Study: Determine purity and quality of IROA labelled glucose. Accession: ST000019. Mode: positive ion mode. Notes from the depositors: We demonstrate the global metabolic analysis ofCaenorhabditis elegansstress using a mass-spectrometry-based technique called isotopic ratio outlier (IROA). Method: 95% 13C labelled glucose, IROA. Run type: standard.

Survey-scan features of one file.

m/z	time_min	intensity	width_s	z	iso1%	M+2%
142.962	5.18	1.6e5	6	-	-	-
100.040	5.19	1.8e5	5	-	-	-
89.507	5.20	1.6e6	4	-	-	-
83.050	5.21	1.6e5	37	-	-	-
593.158	5.21	1.5e5	2	-	-	-
297.083	5.22	1.5e5	15	-	-	-
116.524	5.22	1.5e5	4	-	-	-
99.014	5.24	6.4e5	4	-	-	-
224.186	5.24	3.4e5	5	-	-	-
129.102	5.24	2.5e5	7	-	-	-
117.057	5.24	2.0e5	3	-	-	-
85.047	5.24	1.5e5	2	-	-	-
141.979	5.25	1.9e5	55	-	-	-
263.196	5.25	2.5e5	2	-	-	-
89.507	5.26	1.8e6	2	-	-	-
83.536	5.26	2.0e5	5	-	-	-
99.014	5.27	5.8e5	4	-	-	-
162.035	5.27	3.9e5	92	-	-	-
151.064	5.28	2.2e5	9	-	-	-
154.551	5.28	1.7e5	5	-	-	-
90.507	5.28	3.3e5	203	-	-	-
171.099	5.28	1.7e5	16	-	-	-
146.062	5.28	1.6e5	7	-	-	-
81.521	5.29	2.3e6	7	-	-	-
90.009	5.29	1.6e5	8	-	-	-
146.062	5.29	1.9e5	7	-	-	-
593.158	5.29	1.7e5	6	-	-	-
149.060	5.31	1.9e5	233	-	-	-
89.507	5.31	1.7e6	3	-	-	-
151.064	5.31	2.4e5	6	-	-	-
413.266	5.31	1.6e5	5	-	-	-
110.009	5.33	1.6e5	4	-	-	-
89.507	5.34	1.6e6	1	-	-	-
99.014	5.34	6.0e5	1	-	-	-
190.107	5.34	2.7e5	3	-	-	-
153.994	5.34	1.6e5	39	-	-	-
133.064	5.34	2.5e5	5	-	-	-
81.521	5.35	2.4e6	2	-	-	-
99.014	5.35	5.9e5	2	-	-	-
224.067	5.35	1.6e5	9	-	-	-
169.977	5.36	1.1e6	427	-	-	-
88.024	5.36	3.6e5	3	-	-	-
100.040	5.36	1.8e5	5	-	-	-
290.045	5.36	1.5e5	5	-	-	-
89.507	5.36	1.6e6	2	-	-	-
163.054	5.36	1.7e5	6	-	-	-
136.039	5.36	1.5e5	4	-	-	-
146.062	5.37	1.8e5	9	-	-	-
133.086	5.37	1.5e5	5	-	-	-
258.170	5.38	2.8e5	2	-	-	-
81.521	5.39	2.3e6	3	-	-	-
169.998	5.39	2.0e5	157	-	-	-
151.090	5.40	2.1e5	11	-	-	-
314.244	5.40	1.9e5	3	-	-	-
110.009	5.40	1.6e5	2	-	-	-
249.157	5.40	2.2e6	4	1	13	-
99.014	5.40	5.9e5	3	-	-	-
475.326	5.40	3.3e5	3	-	-	-
151.064	5.40	2.6e5	4	-	-	-
238.165	5.40	2.0e5	3	-	-	-
100.040	5.40	1.7e5	3	-	-	-
285.228	5.40	1.6e5	2	-	-	-
224.186	5.42	1.6e5	3	-	-	-
197.059	5.42	1.5e5	14	-	-	-
141.983	5.42	1.8e5	30	-	-	-
164.994	5.45	4.6e5	214	-	-	-
200.992	5.45	1.5e5	2	-	-	-
151.064	5.45	2.4e5	9	-	-	-
179.040	5.45	2.3e5	219	-	-	-
99.014	5.46	5.9e5	4	-	-	-
89.507	5.46	1.8e6	6	-	-	-
183.081	5.46	1.8e5	153	-	-	-
284.153	5.46	1.5e5	7	-	-	-
180.068	5.47	1.8e5	93	-	-	-
185.983	5.47	1.5e5	6	-	-	-
142.962	5.47	1.5e5	7	-	-	-
151.076	5.48	2.2e5	86	-	-	-
151.050	5.48	1.6e5	3	-	-	-
163.998	5.50	3.3e5	169	-	-	-
81.521	5.51	2.3e6	3	-	-	-
140.996	5.51	1.5e5	10	-	-	-
146.063	5.52	2.1e5	9	-	-	-
112.112	5.52	1.5e5	15	-	-	-
169.086	5.53	1.6e5	17	-	-	-
99.014	5.54	5.5e5	3	-	-	-
151.065	5.54	1.8e5	5	-	-	-
81.521	5.55	2.4e6	4	-	-	-
133.064	5.55	2.5e5	84	-	-	-
83.536	5.55	1.5e5	2	-	-	-
227.086	5.55	1.5e5	10	-	-	-
142.123	5.56	1.6e5	7	-	-	-
205.563	5.56	1.5e5	4	-	-	-
99.014	5.56	6.2e5	3	-	-	-
90.009	5.56	2.0e5	9	-	-	-
111.522	5.57	3.7e5	101	-	-	-
142.962	5.57	1.7e5	3	-	-	-
117.139	5.57	1.5e5	7	-	-	-
100.040	5.58	1.5e5	4	-	-	-
151.064	5.59	2.6e5	8	-	-	-
300.202	5.59	1.6e5	3	-	-	-
328.233	5.60	5.2e5	4	-	-	-
103.039	5.60	2.8e5	50	-	-	-
305.157	5.60	2.6e5	4	-	-	-
132.083	5.60	1.6e5	85	-	-	-
151.063	5.61	2.3e5	3	-	-	-
151.089	5.61	2.0e5	9	-	-	-
100.040	5.62	1.9e5	3	-	-	-
156.102	5.62	1.9e5	236	-	-	-
610.185	5.62	1.5e5	18	-	-	-
99.014	5.62	6.0e5	5	-	-	-
88.024	5.62	2.9e5	8	-	-	-
141.983	5.62	1.6e5	20	-	-	-
105.070	5.62	1.5e5	4	-	-	-
89.507	5.63	1.7e6	6	-	-	-
145.087	5.63	2.2e5	8	-	-	-
112.018	5.63	1.6e6	399	-	-	-
199.108	5.63	2.9e5	4	-	-	-
136.039	5.63	2.1e5	12	-	-	-
197.075	5.63	1.6e5	13	-	-	-
140.115	5.65	1.6e5	14	-	-	-
205.563	5.65	1.6e5	5	-	-	-
90.009	5.65	1.6e5	14	-	-	-
195.994	5.66	9.6e5	573	-	-	-
156.991	5.66	4.9e5	302	-	-	-
152.528	5.66	1.7e5	9	-	-	-
89.507	5.67	1.9e6	2	-	-	-
190.993	5.67	6.2e5	171	-	-	-
151.064	5.67	2.4e5	5	-	-	-
146.063	5.69	1.9e5	7	-	-	-
130.533	5.70	1.7e5	9	-	-	-
197.059	5.70	1.5e5	9	-	-	-
224.186	5.70	3.5e5	4	-	-	-
151.064	5.71	2.5e5	6	-	-	-
102.055	5.72	1.9e5	8	-	-	-
124.039	5.72	1.8e5	29	-	-	-
99.014	5.73	5.1e5	4	-	-	-
169.105	5.73	2.5e5	3	-	-	-
91.025	5.73	1.7e5	5	-	-	-
89.507	5.73	1.9e6	3	-	-	-
290.045	5.73	1.6e5	6	-	-	-
148.060	5.73	1.5e5	10	-	-	-
103.032	5.73	1.5e5	7	-	-	-
88.024	5.74	2.4e5	5	-	-	-
89.507	5.75	1.7e6	4	-	-	-
227.983	5.75	2.4e5	249	-	-	-
199.108	5.76	2.9e5	3	-	-	-
173.543	5.76	3.1e5	79	-	-	-
87.005	5.77	1.9e5	6	-	-	-
100.040	5.77	1.8e5	10	-	-	-
191.164	5.77	1.8e5	4	-	-	-
81.521	5.78	2.4e6	5	-	-	-
136.039	5.78	1.6e5	16	-	-	-
175.131	5.78	1.6e5	35	-	-	-
151.050	5.79	1.8e5	17	-	-	-
117.139	5.79	1.5e5	24	-	-	-
99.014	5.80	5.6e5	3	-	-	-
100.087	5.80	1.5e5	21	-	-	-
145.086	5.80	1.5e5	2	-	-	-
151.064	5.81	2.7e5	13	-	-	-
200.991	5.81	1.6e5	15	-	-	-
223.063	5.83	2.3e6	134	-	-	-
268.121	5.83	6.2e5	99	-	-	-
166.991	5.83	1.8e5	62	-	-	-
102.055	5.83	1.5e5	11	-	-	-
119.016	5.84	1.6e5	3	-	-	-
83.050	5.84	1.5e5	8	-	-	-
89.507	5.84	1.7e6	2	-	-	-
99.014	5.84	5.3e5	1	-	-	-
199.988	5.85	2.3e6	279	-	-	-
246.170	5.85	4.6e5	5	-	-	-
100.040	5.85	1.6e5	5	-	-	-
138.995	5.87	1.6e5	37	-	-	-
94.547	5.87	1.6e5	3	-	-	-
89.507	5.87	1.7e6	3	-	-	-
99.014	5.88	5.0e5	2	-	-	-
243.183	5.88	4.7e5	4	-	-	-
172.956	5.88	2.1e5	169	-	-	-
485.359	5.89	1.8e5	4	-	-	-
146.062	5.90	1.6e5	8	-	-	-
170.973	5.90	1.5e5	15	-	-	-
152.115	5.90	1.5e5	12	-	-	-
199.108	5.91	5.2e5	3	-	-	-
153.993	5.91	1.7e5	104	-	-	-
88.510	5.91	1.7e5	9	-	-	-
89.507	5.92	1.7e6	3	-	-	-
197.059	5.92	1.6e5	9	-	-	-
145.086	5.92	1.5e5	30	-	-	-
194.175	5.92	4.8e5	17	-	-	-
171.099	5.92	2.9e5	16	-	-	-
209.154	5.92	1.6e5	7	-	-	-
99.014	5.93	5.5e5	4	-	-	-
245.045	5.93	3.4e5	178	-	-	-
91.505	5.95	1.6e5	6	-	-	-
246.170	5.95	4.6e5	4	-	-	-
151.051	5.95	2.1e5	3	-	-	-
151.064	5.95	2.0e5	2	-	-	-
151.090	5.96	1.8e5	17	-	-	-
81.521	5.98	2.2e6	2	-	-	-
146.062	5.98	2.0e5	7	-	-	-
177.055	5.98	1.8e5	73	-	-	-
